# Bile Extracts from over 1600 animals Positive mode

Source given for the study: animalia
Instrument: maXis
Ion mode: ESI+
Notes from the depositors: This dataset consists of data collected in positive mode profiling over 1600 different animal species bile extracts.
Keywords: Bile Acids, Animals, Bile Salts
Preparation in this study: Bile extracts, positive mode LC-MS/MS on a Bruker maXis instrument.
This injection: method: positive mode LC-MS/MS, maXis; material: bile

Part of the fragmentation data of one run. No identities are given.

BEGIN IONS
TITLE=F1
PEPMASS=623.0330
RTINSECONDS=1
204.9744 4
269.9356 4
287.9456 5
289.9436 7
290.9239 4
291.9406 4
331.9536 10
333.9494 4
349.9649 4
351.9591 6
353.9563 5
393.9695 24
395.9657 6
413.9770 13
415.9718 16
455.9884 20
457.9683 7
475.9901 19
477.9889 39
478.9794 4
539.8791 5
540.0048 97
541.0063 10
558.0156 36
559.0138 6
623.0327 100
END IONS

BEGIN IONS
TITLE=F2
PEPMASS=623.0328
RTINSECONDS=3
248.9836 4
269.9362 3
287.9514 4
289.9433 10
290.9251 4
291.9415 4
329.9539 5
331.9510 11
333.9494 3
349.9630 3
351.9620 12
373.9663 4
393.9695 22
395.9638 3
413.9769 15
415.9702 16
455.9875 22
457.9795 8
475.9917 23
477.9887 38
478.9896 5
540.0072 100
541.0101 13
558.0179 34
623.0322 93
END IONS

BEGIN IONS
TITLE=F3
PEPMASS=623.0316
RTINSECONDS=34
125.9918 4
269.9370 6
287.9426 6
289.9422 7
290.9295 5
291.9355 6
309.9494 4
331.9561 12
333.9479 4
351.9565 10
352.9434 5
353.9528 4
373.9677 4
391.9708 5
393.9699 21
395.9640 6
413.9733 15
415.9692 15
455.9871 19
457.9838 8
475.9946 22
477.9888 35
478.9843 7
494.0017 6
540.0057 100
541.0074 10
558.0145 34
623.0320 73
END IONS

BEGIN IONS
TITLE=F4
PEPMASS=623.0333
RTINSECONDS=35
125.9914 4
168.0028 5
204.9760 4
267.9376 4
287.9442 4
289.9426 8
331.9500 14
349.9634 4
351.9597 8
353.9580 6
373.9522 4
393.9686 19
395.9706 6
411.9869 4
413.9760 13
415.9747 12
416.9504 4
455.9834 19
457.9824 7
475.9951 22
477.9877 31
478.9868 5
496.0029 4
540.0070 100
541.0046 10
558.0123 27
559.0334 4
623.0334 79
END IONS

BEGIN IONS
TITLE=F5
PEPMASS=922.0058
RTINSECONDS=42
133.0757 6
382.0403 8
383.0543 6
759.5326 5
790.0020 10
922.0179 100
END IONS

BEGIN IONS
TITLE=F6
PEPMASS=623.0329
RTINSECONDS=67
125.9933 5
204.9760 5
245.9341 4
269.9379 6
287.9484 5
289.9423 6
290.9270 5
291.9363 4
329.9622 5
331.9539 14
333.9456 4
351.9584 10
353.9533 5
373.9677 4
393.9688 27
395.9622 6
413.9767 15
415.9673 13
455.9842 22
457.9684 6
475.9899 23
477.9894 39
478.9833 7
494.0033 4
540.0051 100
541.0119 13
558.0165 38
623.0304 97
END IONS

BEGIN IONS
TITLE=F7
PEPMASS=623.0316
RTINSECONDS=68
204.9775 4
269.9383 5
287.9487 6
289.9437 9
290.9247 6
291.9418 4
311.9487 4
329.9545 4
331.9520 9
333.9456 4
351.9623 9
353.9573 6
373.9711 5
393.9727 20
395.9661 6
411.9803 5
413.9782 15
415.9719 14
416.9702 4
455.9906 18
457.9800 7
475.9930 20
477.9893 41
478.9878 5
540.0058 100
541.0137 13
558.0167 30
623.0317 89
END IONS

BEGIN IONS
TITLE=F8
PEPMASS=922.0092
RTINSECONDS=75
175.1165 17
407.1552 4
677.9851 8
922.0168 100
END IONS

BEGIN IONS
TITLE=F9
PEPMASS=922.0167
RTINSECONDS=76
175.1233 5
176.1185 4
219.0808 3
789.9417 3
922.0128 100
END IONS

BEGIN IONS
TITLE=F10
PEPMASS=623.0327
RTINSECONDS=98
125.9919 3
269.9392 6
287.9456 4
289.9433 7
291.9374 5
311.9503 3
329.9583 6
331.9552 16
333.9487 3
351.9602 9
352.9408 4
353.9524 4
373.9653 5
391.9724 5
393.9689 20
413.9778 14
415.9708 12
455.9887 18
456.9847 4
457.9841 6
475.9937 23
477.9894 36
478.9872 5
540.0068 100
541.0070 14
558.0176 28
559.0130 4
623.0300 92
END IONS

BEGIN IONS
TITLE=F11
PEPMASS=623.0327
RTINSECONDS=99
125.9924 6
269.9387 5
274.9322 4
287.9413 4
289.9420 6
290.9296 6
291.9393 5
329.9589 5
331.9528 12
333.9491 4
351.9591 9
353.9548 4
373.9625 4
391.9767 4
393.9699 26
395.9642 5
413.9762 14
415.9748 13
455.9886 20
457.9855 7
475.9955 23
477.9920 40
478.9815 4
540.0065 100
541.0126 10
558.0181 35
559.0231 4
623.0320 85
END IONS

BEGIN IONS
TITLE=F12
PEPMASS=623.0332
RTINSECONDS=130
204.9721 4
245.9398 4
269.9405 4
289.9434 9
291.9385 6
309.9511 4
311.9503 4
329.9602 4
331.9544 14
333.9488 4
349.9630 4
351.9586 9
352.9484 4
353.9555 6
373.9643 4
393.9695 23
413.9782 17
415.9706 16
455.9878 21
457.9817 7
475.9914 24
477.9895 41
478.9905 4
540.0067 100
541.0015 9
558.0150 32
559.0193 5
623.0304 95
END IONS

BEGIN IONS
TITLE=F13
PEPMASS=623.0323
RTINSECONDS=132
269.9360 5
287.9474 5
289.9430 6
290.9277 4
291.9390 3
329.9594 4
331.9547 12
333.9475 3
349.9690 3
351.9558 8
352.9442 4
353.9517 5
373.9532 4
393.9715 22
395.9663 4
413.9773 13
415.9718 15
416.9582 3
455.9865 23
457.9808 6
475.9905 19
477.9888 43
478.9827 5
540.0054 100
541.0121 13
558.0193 36
559.0272 3
623.0308 87
END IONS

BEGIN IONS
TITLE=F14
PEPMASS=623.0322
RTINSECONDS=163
245.9363 6
269.9372 6
287.9453 5
289.9411 9
290.9265 7
291.9377 5
309.9510 4
329.9579 4
331.9534 13
351.9594 12
353.9552 6
373.9641 4
391.9759 5
393.9718 25
395.9707 5
411.9795 4
413.9770 17
415.9727 19
455.9851 24
457.9817 8
475.9965 25
477.9871 45
478.9866 7
540.0061 100
541.0082 17
558.0201 41
602.0282 4
623.0317 92
END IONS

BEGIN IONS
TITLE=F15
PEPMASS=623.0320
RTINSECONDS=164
125.9909 4
247.9329 4
269.9362 7
287.9448 5
289.9419 7
290.9274 6
291.9403 5
311.9506 5
329.9589 5
331.9521 13
333.9509 4
351.9598 10
353.9562 4
371.9690 4
393.9702 25
395.9668 5
413.9773 16
415.9686 13
416.9588 4
455.9882 22
457.9761 6
475.9943 26
477.9896 41
478.9798 4
540.0066 100
541.0094 13
558.0156 35
623.0345 88
END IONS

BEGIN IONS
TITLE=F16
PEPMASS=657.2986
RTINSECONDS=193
127.0333 6
135.9950 5
161.0786 8
175.1215 7
184.0917 25
186.1079 100
187.1101 8
188.1040 7
226.1231 5
228.0835 6
230.0948 17
231.1013 5
257.1815 6
267.1230 6
349.0845 6
410.2152 7
450.0858 6
492.0798 5
536.2251 5
554.2426 5
595.2347 7
595.2955 22
596.2900 6
637.2850 6
639.2905 6
640.2648 6
END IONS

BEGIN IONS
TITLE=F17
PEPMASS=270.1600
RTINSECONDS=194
95.0641 9
111.0409 7
127.0796 5
148.1032 5
157.0772 9
158.0612 10
175.0899 10
182.0747 6
184.0791 5
192.0820 7
210.0879 6
212.0134 5
227.0706 6
227.0958 9
227.1271 7
228.1071 9
240.1155 8
251.0215 5
253.1163 9
254.1191 5
255.1329 9
268.1472 50
270.1588 100
END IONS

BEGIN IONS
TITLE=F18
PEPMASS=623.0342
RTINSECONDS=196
204.9720 4
267.9398 4
269.9326 5
287.9468 5
289.9460 9
291.9344 5
329.9553 5
331.9528 13
351.9560 9
353.9562 5
373.9628 6
391.9701 4
393.9686 25
395.9688 4
413.9796 15
415.9724 15
416.9543 5
455.9876 22
457.9868 9
475.9916 22
477.9875 40
478.9857 5
539.8770 4
540.0074 100
541.0073 12
558.0168 34
559.0135 4
623.0309 92
END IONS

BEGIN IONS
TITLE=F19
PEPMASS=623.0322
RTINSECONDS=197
125.9920 6
204.9778 4
247.9338 4
269.9405 5
287.9467 6
289.9420 7
290.9294 6
291.9413 4
331.9551 13
333.9467 5
351.9581 9
352.9445 4
353.9553 6
373.9661 4
393.9694 25
395.9648 6
413.9778 16
415.9732 19
455.9866 26
457.9852 7
475.9932 28
477.9878 43
478.9904 4
540.0067 100
541.0134 14
558.0162 36
559.0204 4
623.0312 96
END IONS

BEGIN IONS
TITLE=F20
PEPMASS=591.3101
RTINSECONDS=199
155.0855 2
208.0642 2
209.1373 2
229.1081 1
255.1250 2
261.9830 2
268.0911 2
272.1008 2
283.1042 3
301.1137 2
317.0731 1
330.2021 2
448.2919 5
449.2628 2
463.2923 2
464.2687 3
465.3054 2
466.1866 2
466.2962 29
467.2090 4
467.2984 10
468.3024 2
475.1958 2
571.2594 2
573.2897 6
574.3061 5
589.2909 8
591.3102 100
END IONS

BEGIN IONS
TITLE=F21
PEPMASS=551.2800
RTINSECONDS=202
107.0855 2
126.0025 2
126.0196 3
154.0765 2
157.0984 2
169.1047 4
171.1188 2
187.1412 2
194.1190 3
195.1254 2
197.1294 3
208.0661 3
209.1277 2
215.1433 5
233.1559 2
325.1890 2
408.2156 2
408.2576 14
409.2594 6
425.2843 2
426.2628 58
427.1911 2
427.2635 18
428.2673 2
533.2711 9
534.2385 2
534.2753 5
551.2771 100
END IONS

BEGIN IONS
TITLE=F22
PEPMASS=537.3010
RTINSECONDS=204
95.0101 4
150.0217 3
197.0808 4
210.0875 4
215.1424 4
235.0852 5
239.1091 4
240.0712 3
276.1698 4
280.0274 3
305.1074 4
335.2328 4
350.9961 5
378.1610 3
395.1082 5
395.2545 5
412.0115 3
412.2087 3
412.2838 64
413.2893 17
414.2838 4
481.0453 3
497.1989 3
501.2448 4
517.2561 3
535.2720 6
537.3029 100
END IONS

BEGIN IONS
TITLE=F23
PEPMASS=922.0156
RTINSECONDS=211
191.0188 5
250.9385 12
294.9483 6
318.9271 6
440.9589 5
536.6049 5
558.2399 5
564.0167 7
621.9540 5
622.0282 7
681.5455 7
683.9476 5
705.9780 7
710.6009 5
754.3868 5
772.3588 5
780.5410 5
790.0173 5
791.2143 5
860.2784 5
922.0177 100
END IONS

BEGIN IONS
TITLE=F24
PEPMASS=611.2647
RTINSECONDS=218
185.0904 2
201.1252 2
308.0515 2
368.1845 2
426.1135 2
498.2038 3
516.1653 2
516.2059 3
534.1898 6
534.2252 6
550.2129 5
552.2280 19
553.2394 4
568.2230 7
569.2379 3
570.1730 6
570.2458 27
571.2426 10
572.2316 3
586.2374 4
588.2507 100
589.1515 2
589.2586 33
590.2645 11
591.2343 4
606.2715 11
607.2673 2
608.3295 3
END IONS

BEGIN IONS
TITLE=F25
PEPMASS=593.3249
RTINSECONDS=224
126.0229 13
148.0052 10
208.0628 14
308.0473 28
467.3474 9
468.3107 49
469.3078 15
516.1661 9
516.2206 21
532.1918 17
534.2214 35
536.2310 16
550.2185 41
551.2126 9
552.2275 47
553.2250 17
554.2462 53
555.2437 12
568.2267 50
569.2324 15
570.2430 43
571.2475 15
572.2540 50
575.3171 9
588.2601 8
590.2679 9
591.2443 9
593.3253 100
END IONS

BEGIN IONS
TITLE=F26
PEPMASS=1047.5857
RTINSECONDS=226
208.0662 7
335.2355 38
336.2404 9
337.2503 7
353.2469 4
378.1680 4
460.2497 92
461.2536 26
462.2643 44
463.2683 12
478.2604 67
479.2655 20
480.2721 17
481.2770 4
494.2567 5
496.2700 63
497.2759 20
498.2849 16
499.2906 4
512.2634 4
514.2815 81
515.2842 23
516.2927 22
517.2963 7
532.2926 100
533.2958 29
534.2953 10
1047.5901 6
END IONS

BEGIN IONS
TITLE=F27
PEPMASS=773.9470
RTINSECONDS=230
126.0220 2
208.0636 21
209.0665 2
210.0625 1
337.2509 22
338.2542 6
462.2659 100
463.2685 30
464.2687 9
465.2697 2
480.2759 15
481.2796 4
482.2784 1
498.2875 24
499.2907 8
500.2901 3
516.2969 42
517.3007 13
518.3000 4
END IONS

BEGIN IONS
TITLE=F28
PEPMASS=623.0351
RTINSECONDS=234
269.9398 5
287.9464 5
289.9427 8
291.9390 4
311.9466 4
329.9572 4
331.9529 11
349.9661 4
351.9608 9
353.9548 6
373.9667 4
391.9751 4
393.9696 24
411.9805 4
413.9756 14
414.9710 4
415.9682 14
455.9888 19
457.9833 7
475.9938 19
476.9956 4
477.9887 38
478.9889 6
540.0054 94
541.0103 12
558.0176 36
559.0225 4
623.0323 100
END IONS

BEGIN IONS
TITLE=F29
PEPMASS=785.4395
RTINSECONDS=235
126.0224 3
148.0045 8
208.0635 23
337.2509 28
338.2568 6
413.2621 9
414.2692 4
431.2777 10
462.2659 100
463.2700 32
464.2669 10
480.2745 15
481.2805 5
484.2495 4
498.2877 21
499.2957 6
500.2845 3
502.2597 11
503.2679 3
516.2974 38
517.3017 13
518.2949 5
520.2670 19
521.2767 5
538.2798 99
539.2842 29
540.2804 12
541.2796 3
END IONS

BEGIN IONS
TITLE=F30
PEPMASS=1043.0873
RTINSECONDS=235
208.0631 3
337.2438 4
413.2506 2
462.2669 40
463.1944 2
463.2680 11
464.2668 5
480.2783 13
481.2763 4
498.2880 27
499.2824 9
500.2854 2
516.2986 84
517.2999 23
518.2892 6
520.2770 6
532.2961 3
538.2797 100
539.2843 36
540.2827 11
641.2961 3
642.3265 2
928.5436 3
929.5631 2
1031.6030 23
1032.5997 14
1033.6049 8
1034.6050 2
END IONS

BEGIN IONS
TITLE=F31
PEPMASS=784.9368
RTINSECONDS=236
148.0035 7
208.0644 25
337.2526 20
338.2554 6
413.2572 9
414.2745 3
431.2762 9
462.0933 2
462.2662 100
463.2691 29
464.2686 11
480.2749 13
481.2772 5
484.2487 4
498.2872 25
499.2910 6
502.2580 10
503.2592 4
516.2959 34
517.2987 10
518.2938 4
520.2680 17
521.2757 7
522.2546 2
538.2805 91
539.2819 33
540.2764 10
541.2723 4
END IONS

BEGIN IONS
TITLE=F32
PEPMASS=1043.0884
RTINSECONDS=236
337.2504 4
413.2674 2
462.2663 38
463.2711 10
464.2669 3
480.2751 12
481.2812 4
482.2881 2
498.2870 22
499.2873 8
500.2833 2
516.2979 68
517.3018 19
518.2997 8
519.2994 2
520.2709 6
538.2800 100
539.2831 28
540.2828 10
541.2741 2
641.3105 3
663.3038 2
928.5648 2
1031.6012 19
1032.5945 13
1033.5139 2
1033.5967 7
1034.5991 2
END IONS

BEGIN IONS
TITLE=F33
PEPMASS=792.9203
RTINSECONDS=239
208.0637 27
209.0626 3
337.2509 31
338.2547 7
462.1375 3
462.2680 100
463.1453 2
463.2671 31
464.1839 2
464.2626 9
480.2717 7
481.2782 5
498.2881 11
499.2877 6
500.2118 17
500.2947 2
501.1601 2
501.2186 6
516.2985 27
517.2962 6
518.2247 12
518.3047 2
519.2315 4
536.2342 6
538.2557 11
539.2782 3
560.2617 5
679.2413 2
END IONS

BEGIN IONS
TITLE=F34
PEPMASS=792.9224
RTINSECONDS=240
126.0256 2
208.0613 19
209.0671 4
255.2125 2
337.2535 33
338.2502 6
431.2766 2
462.2664 100
463.1779 2
463.2684 24
464.2745 8
465.2682 2
480.2806 12
481.2770 3
498.2939 13
499.2863 5
500.2200 14
501.1788 3
501.2152 4
502.2433 2
516.2987 19
517.2975 3
518.2257 8
536.2070 3
536.2505 3
538.2849 11
539.2660 2
560.2643 3
END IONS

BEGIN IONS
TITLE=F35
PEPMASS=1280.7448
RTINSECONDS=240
462.2697 27
463.2664 7
480.2832 11
481.2761 3
482.2788 2
498.2225 3
498.2870 28
499.2331 2
499.2961 12
500.2955 3
516.2961 100
517.3002 33
518.2322 3
518.3005 11
519.3159 2
641.3058 7
642.3115 2
906.5797 3
907.5881 3
1013.5929 5
1014.5800 3
1031.5969 79
1032.6002 42
1033.6003 23
1034.4745 2
1034.6030 9
1035.5469 2
1035.6196 3
END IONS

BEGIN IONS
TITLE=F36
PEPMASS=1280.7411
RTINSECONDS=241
337.2534 3
462.2627 24
463.2668 9
464.2693 5
480.2732 15
481.2740 4
498.2821 27
499.2910 12
500.2897 4
516.2989 100
517.2986 34
518.3004 9
641.3159 6
906.5442 2
906.5912 3
1013.5079 4
1013.5908 7
1014.5658 5
1015.5853 3
1031.3086 3
1031.3960 4
1031.5958 69
1032.4097 3
1032.6008 49
1033.4684 4
1033.6014 25
1034.5654 10
1035.5543 2
END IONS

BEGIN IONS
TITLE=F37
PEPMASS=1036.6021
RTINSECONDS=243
126.0216 2
208.0636 16
209.0662 3
210.0607 2
337.2511 21
338.2547 12
339.2571 2
462.2659 100
463.2692 76
464.2665 31
465.2675 7
466.2704 1
480.2755 17
481.2793 13
482.2776 6
483.2807 1
498.2867 28
499.2904 22
500.2890 10
501.2901 2
516.2974 51
517.3008 39
518.2986 19
519.3011 4
1031.5953 2
1032.5955 8
1033.5946 6
1034.5957 2
END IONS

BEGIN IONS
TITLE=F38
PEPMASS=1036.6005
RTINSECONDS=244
126.0222 2
208.0636 18
209.0655 3
210.0604 2
337.2513 22
338.2549 13
339.2572 2
462.2658 100
463.2690 73
464.2674 32
465.2679 7
466.2717 1
480.2762 16
481.2796 13
482.2771 5
483.2795 1
498.2874 27
499.2900 20
500.2881 10
501.2920 2
516.2981 48
517.3005 37
518.2983 17
519.3010 4
1031.5940 2
1032.5981 7
1033.5950 6
1034.5962 3
END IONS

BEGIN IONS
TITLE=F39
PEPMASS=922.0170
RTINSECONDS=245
462.2063 2
462.2435 5
789.9970 5
922.0113 100
END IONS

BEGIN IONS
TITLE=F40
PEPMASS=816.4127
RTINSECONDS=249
208.0633 10
209.0683 1
227.1178 1
241.0907 2
242.0972 1
255.1133 37
256.1159 8
257.1042 2
257.1291 3
258.1217 1
268.0928 1
283.0774 2
283.1061 9
300.1727 1
301.0361 3
301.1166 100
302.1184 16
303.1296 2
319.2420 1
337.1832 1
337.2535 5
338.2603 1
462.1896 1
462.2689 14
463.2720 5
464.2764 1
498.2933 2
499.2955 1
END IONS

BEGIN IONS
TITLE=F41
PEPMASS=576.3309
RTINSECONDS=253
126.0204 8
128.0188 3
145.0989 4
159.1177 4
161.1399 3
199.1370 3
208.0638 100
209.0624 10
209.1350 6
213.1665 14
215.1442 3
215.1792 3
227.1452 4
234.0756 4
241.1919 3
248.0886 3
253.2027 4
254.2014 4
255.2080 5
319.2443 8
337.2521 56
338.2567 15
355.2590 4
462.2657 73
463.2746 13
464.2816 5
480.2756 5
498.2654 3
END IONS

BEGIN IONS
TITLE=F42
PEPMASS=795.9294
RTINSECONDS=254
126.0241 3
208.0637 29
209.0652 3
319.2431 3
337.2504 30
338.2556 8
413.2624 4
462.2672 100
463.2675 33
464.2647 11
480.2755 8
481.2752 4
498.2910 20
499.2902 5
500.2135 18
501.2249 4
502.2379 3
516.2978 21
517.3073 6
518.2244 6
519.2333 3
520.2657 6
536.2484 5
538.2800 33
539.2834 12
540.2869 4
560.2639 17
561.2656 5
END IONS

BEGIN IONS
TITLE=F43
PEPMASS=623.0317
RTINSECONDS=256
125.9915 4
269.9343 5
287.9461 5
289.9420 8
290.9272 4
291.9357 4
329.9577 4
331.9527 15
333.9516 5
349.9633 4
351.9590 9
353.9549 5
373.9642 5
393.9711 25
395.9653 5
413.9751 15
415.9731 14
455.9860 22
457.9810 7
475.9944 24
477.9890 43
478.9880 4
540.0058 100
541.0082 14
558.0162 34
559.0195 5
623.0311 95
END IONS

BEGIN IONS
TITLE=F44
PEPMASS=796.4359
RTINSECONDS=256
208.0629 27
210.0611 3
337.2506 37
338.2575 8
339.2567 3
413.2606 4
462.2654 100
463.2693 37
464.2662 10
480.2794 11
481.2732 5
498.2870 21
499.2888 4
500.2009 12
501.2140 5
502.2527 4
516.3011 23
517.3020 8
518.2252 8
518.3068 5
520.2719 10
536.2390 4
538.2789 43
539.2839 18
540.2758 6
560.2664 23
561.2288 4
561.2693 7
END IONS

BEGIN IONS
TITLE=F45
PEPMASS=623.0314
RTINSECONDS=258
125.9917 3
269.9372 5
287.9474 4
289.9422 7
290.9292 4
291.9358 4
329.9565 3
331.9554 10
333.9503 4
351.9589 8
353.9553 4
373.9641 3
393.9706 21
395.9655 4
413.9778 15
415.9713 14
455.9852 19
457.9845 6
475.9932 23
477.9901 39
478.9870 5
540.0052 100
541.0062 12
558.0148 31
623.0319 95
END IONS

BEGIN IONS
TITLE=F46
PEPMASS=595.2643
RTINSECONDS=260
203.9901 2
208.0685 3
466.3285 2
467.3401 5
500.2309 3
512.3613 2
518.2149 7
519.2338 2
520.2234 3
536.1464 2
536.2365 11
537.2279 2
554.0360 2
554.2457 31
555.2490 10
556.2543 3
572.1010 3
572.2551 100
573.1512 2
573.2606 34
574.2619 10
575.2514 3
590.2675 6
591.2736 4
592.3417 15
593.2422 2
593.3047 7
593.3418 9
END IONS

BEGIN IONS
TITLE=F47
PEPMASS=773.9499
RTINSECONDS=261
126.0211 2
148.0049 3
208.0651 32
209.0612 4
337.1825 3
337.2514 30
338.2509 10
462.0928 2
462.2639 100
463.1663 3
463.2688 33
464.2668 10
465.2658 3
480.2755 14
481.2788 8
484.2501 3
498.2880 21
499.2899 7
500.2938 4
502.2548 5
516.1878 2
516.2992 38
517.2989 13
518.3054 3
520.2706 15
521.2702 5
538.2828 14
539.2844 4
END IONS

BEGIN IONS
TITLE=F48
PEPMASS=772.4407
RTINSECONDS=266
126.0169 12
145.0605 52
177.0308 55
178.0215 10
193.0272 23
195.0428 30
199.0722 21
208.0623 47
211.0445 8
256.0946 36
257.0504 10
274.1049 64
275.1009 13
306.0813 27
322.0693 48
323.0737 11
337.2513 50
338.2596 14
462.2672 100
463.2644 22
464.2628 12
480.2570 10
498.2776 9
499.3035 10
516.2926 20
520.2817 11
538.2874 10
772.4507 20
END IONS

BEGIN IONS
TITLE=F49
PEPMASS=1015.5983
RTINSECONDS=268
208.0633 14
337.2517 16
338.2549 5
339.2665 3
462.2657 100
463.2688 27
464.2813 89
465.2849 29
466.2815 8
467.2836 2
480.2736 17
481.2787 4
482.2910 15
483.2916 4
484.2878 2
486.2670 5
498.2876 24
499.2906 7
500.2958 6
504.2780 6
505.2787 3
516.2975 38
517.3029 12
518.2971 3
522.2859 18
523.2886 8
524.2861 3
965.5107 3
END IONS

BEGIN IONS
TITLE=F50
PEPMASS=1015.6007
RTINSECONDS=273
208.0636 14
337.2516 19
338.2549 5
339.2682 3
462.2653 87
463.2691 27
464.2809 100
465.2841 31
466.2830 10
480.2769 14
481.2795 5
482.2908 17
483.2986 6
486.2663 7
487.2637 3
498.2875 21
499.2909 5
500.3002 6
504.2767 9
505.2746 4
516.2971 34
517.3025 10
518.2996 4
522.2843 26
523.2902 10
524.2809 4
538.2795 3
965.5138 4
END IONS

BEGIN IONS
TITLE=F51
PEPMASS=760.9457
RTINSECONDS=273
148.0042 2
201.1626 2
208.0639 4
337.2543 3
339.2681 2
462.2648 8
463.2710 4
464.2805 100
465.2852 30
466.2831 11
467.2842 1
480.2800 2
482.2185 2
482.2924 12
483.2948 3
484.2981 1
486.2620 18
487.2646 5
488.2724 2
498.2890 1
500.3053 2
504.2740 22
505.2780 6
506.2811 2
516.2906 2
522.2867 52
523.2870 17
524.2833 5
END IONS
